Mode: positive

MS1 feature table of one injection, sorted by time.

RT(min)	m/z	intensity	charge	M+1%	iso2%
14.60	142.993	3.5e1	-	-	-
14.61	524.513	3.5e1	-	-	-
14.62	523.522	3.0e1	-	-	-
14.62	464.394	9.5e0	-	-	-
14.63	592.569	5.4e1	-	-	-
14.63	635.620	1.8e1	-	-	-
14.64	602.570	3.2e1	-	-	-
14.64	678.699	2.1e1	-	-	-
14.65	646.640	3.5e1	-	-	-
14.65	504.455	3.2e1	-	-	-
14.65	652.604	1.7e1	-	-	-
14.65	101.075	5.5e1	-	-	-
14.65	634.614	3.0e1	-	-	-
14.65	142.984	1.1e1	-	-	-
14.66	637.330	6.8e1	-	-	-
14.66	509.477	2.8e1	-	-	-
14.66	469.494	1.5e1	-	-	-
14.67	496.478	4.2e1	-	-	-
14.69	688.670	2.0e1	-	-	-
14.70	224.991	3.1e1	-	-	-
14.70	145.965	3.1e1	-	-	-
14.70	544.478	2.6e1	-	-	-
14.70	651.665	1.6e1	-	-	-
14.71	455.445	1.1e1	-	-	-
14.73	480.470	5.8e1	-	-	-
14.73	482.469	4.7e1	-	-	-
14.74	576.557	4.1e1	-	-	-
14.75	112.521	5.0e1	-	-	-
14.75	518.473	4.6e1	-	-	-
14.75	516.526	1.3e1	-	-	-
14.76	145.956	2.8e1	-	-	-
14.76	243.890	4.1e1	-	-	-
14.76	654.664	1.4e1	-	-	-
14.77	614.546	2.5e1	-	-	-
14.77	633.599	2.0e1	-	-	-
14.77	137.965	1.0e1	-	-	-
14.77	681.677	9.1e0	-	-	-
14.79	496.493	5.9e1	-	-	-
14.79	144.988	3.0e1	-	-	-
14.81	571.497	1.2e1	-	-	-
14.82	520.495	6.9e1	-	-	-
14.82	506.456	5.3e1	-	-	-
14.82	532.499	4.8e1	-	-	-
14.82	596.611	4.4e1	-	-	-
14.82	533.493	2.9e1	-	-	-
14.82	536.529	6.2e1	1	54	-
14.82	594.605	5.4e1	-	-	-
14.83	682.681	1.4e1	-	-	-
14.84	538.550	6.3e1	-	-	-
14.84	592.580	5.8e1	-	-	-
14.84	546.505	5.0e1	-	-	-
14.84	572.526	3.9e1	-	-	-
14.84	614.556	2.8e1	-	-	-
14.84	224.988	2.7e1	-	-	-
14.84	493.454	2.2e1	-	-	-
14.85	555.559	2.0e1	-	-	-
14.85	718.675	1.4e1	-	-	-
14.85	626.712	9.6e0	-	-	-
14.86	550.537	7.6e1	-	-	-
14.86	520.503	7.1e1	-	-	-
14.86	590.561	6.5e1	-	-	-
14.86	243.883	5.0e1	-	-	-
14.87	660.639	4.1e1	-	-	-
14.87	706.743	1.3e1	-	-	-
14.87	455.437	1.1e1	-	-	-
14.88	482.485	7.3e1	-	-	-
14.88	141.964	5.0e1	-	-	-
14.88	274.924	1.5e1	-	-	-
14.90	522.503	8.0e1	-	-	-
14.90	140.997	6.1e1	-	-	-
14.90	572.511	3.9e1	-	-	-
14.91	548.530	8.5e1	-	-	-
14.91	454.449	3.4e1	-	-	-
14.91	595.583	2.9e1	-	-	-
14.92	143.965	1.0e2	-	-	-
14.92	536.502	6.1e1	-	-	-
14.92	464.426	2.0e1	-	-	-
14.92	113.968	1.6e1	-	-	-
14.93	504.469	4.9e1	-	-	-
14.93	313.915	2.9e1	-	-	-
14.93	607.599	3.9e1	-	-	-
14.93	478.433	3.8e1	-	-	-
14.94	592.594	7.8e1	-	-	-
14.94	506.480	7.6e1	-	-	-
14.94	560.520	7.0e1	-	-	-
14.94	540.556	6.8e1	-	-	-
14.94	458.473	1.8e1	-	-	-
14.94	115.969	1.7e1	-	-	-
14.95	520.496	8.6e1	-	-	-
14.95	510.507	8.3e1	-	-	-
14.95	635.591	2.2e1	-	-	-
14.96	616.567	4.1e1	-	-	-
14.97	512.500	5.4e1	-	-	-
14.97	624.607	3.9e1	-	-	-
14.97	649.670	3.7e1	-	-	-
14.97	468.448	3.7e1	-	-	-
14.97	146.992	2.5e1	-	-	-
14.98	538.542	9.1e1	-	-	-
14.98	606.604	8.1e1	-	-	-
14.98	576.556	7.9e1	-	-	-
14.98	141.000	7.8e1	-	-	-
14.98	574.545	6.7e1	-	-	-
14.98	480.465	5.4e1	-	-	-
14.98	636.652	6.1e1	-	-	-
14.98	144.987	5.1e1	-	-	-
14.98	100.013	4.7e1	-	-	-
14.98	114.019	3.2e1	-	-	-
14.98	561.477	2.3e1	-	-	-
14.98	154.993	1.7e1	-	-	-
14.99	548.521	9.7e1	-	-	-
14.99	635.621	3.9e1	-	-	-
14.99	452.421	2.4e1	-	-	-
14.99	101.520	2.1e1	-	-	-
15.01	539.547	4.5e1	-	-	-
15.01	224.999	3.9e1	-	-	-
15.01	142.997	3.3e1	-	-	-
15.02	241.894	3.6e1	-	-	-
15.02	101.510	2.6e1	-	-	-
15.03	532.497	6.4e1	-	-	-
15.04	534.514	9.0e1	-	-	-
15.04	622.640	7.1e1	-	-	-
15.04	661.658	3.4e1	-	-	-
15.04	541.616	1.8e1	-	-	-
15.04	610.630	6.7e1	-	-	-
15.04	602.597	5.2e1	-	-	-
15.04	115.969	2.1e1	-	-	-
15.05	546.509	6.8e1	-	-	-
15.05	482.487	6.7e1	-	-	-
15.05	632.630	5.9e1	-	-	-
15.05	145.963	5.3e1	-	-	-
15.05	573.513	3.3e1	-	-	-
15.06	660.668	5.5e1	-	-	-
15.06	672.669	4.0e1	-	-	-
15.06	533.512	3.5e1	-	-	-
15.06	101.012	2.8e1	-	-	-
15.06	113.967	2.2e1	-	-	-
15.07	606.600	7.7e1	-	-	-
15.07	466.439	4.4e1	-	-	-
15.07	452.407	2.4e1	-	-	-
15.07	633.662	2.0e1	-	-	-
15.08	610.615	6.6e1	-	-	-
15.08	504.472	4.7e1	-	-	-
15.08	605.595	4.0e1	-	-	-
15.08	507.489	3.5e1	-	-	-
15.09	496.506	9.7e1	-	-	-
15.09	552.562	9.1e1	-	-	-
15.09	604.584	8.1e1	-	-	-
15.09	602.580	7.9e1	-	-	-
15.09	677.743	1.7e1	-	-	-
15.10	457.351	2.3e1	-	-	-
15.10	673.631	1.8e1	-	-	-
15.11	597.636	3.2e1	-	-	-
15.11	499.522	3.1e1	-	-	-
15.12	586.514	4.3e1	-	-	-
15.12	101.509	3.9e1	-	-	-
15.12	225.998	1.9e1	-	-	-
15.13	619.564	2.4e1	-	-	-
15.14	616.593	6.5e1	-	-	-
15.14	577.553	5.0e1	-	-	-
15.14	484.489	4.8e1	-	-	-
15.14	114.020	4.0e1	-	-	-
15.15	243.894	6.1e1	-	-	-
15.15	549.518	5.3e1	-	-	-
15.15	142.989	4.5e1	-	-	-
15.15	561.525	4.4e1	-	-	-
15.15	115.971	3.8e1	-	-	-
15.15	569.587	3.5e1	-	-	-
15.15	113.967	2.9e1	-	-	-
15.15	712.674	2.6e1	-	-	-
15.17	592.582	1.0e2	-	-	-
15.17	482.466	5.6e1	-	-	-
15.17	565.575	5.6e1	-	-	-
15.17	607.587	4.3e1	-	-	-
15.17	158.965	3.9e1	-	-	-
15.17	103.962	2.2e1	-	-	-
15.18	608.627	1.0e2	-	-	-
15.18	591.548	3.4e1	-	-	-
15.18	643.593	2.2e1	-	-	-
15.19	638.661	5.5e1	-	-	-
15.19	714.717	2.5e1	-	-	-
15.20	110.022	1.0e2	-	-	-
15.20	593.592	5.6e1	-	-	-
15.20	583.672	1.9e1	-	-	-
15.20	580.575	9.8e1	-	-	-
15.20	140.997	9.7e1	-	-	-
15.20	646.637	7.1e1	1	45	-
15.20	101.512	3.9e1	-	-	-
15.20	682.639	2.6e1	-	-	-
15.21	606.606	1.0e2	-	-	-
15.21	650.657	6.9e1	-	-	-
15.21	146.986	4.1e1	-	-	-
15.21	101.012	3.6e1	-	-	-
15.21	545.484	2.3e1	-	-	-
15.21	165.997	2.2e1	-	-	-
15.22	537.518	5.8e1	-	-	-
15.22	505.428	1.6e1	-	-	-
15.23	574.543	9.5e1	-	-	-
15.23	654.616	3.8e1	-	-	-
15.24	662.665	7.6e1	-	-	-
15.25	672.657	5.9e1	-	-	-
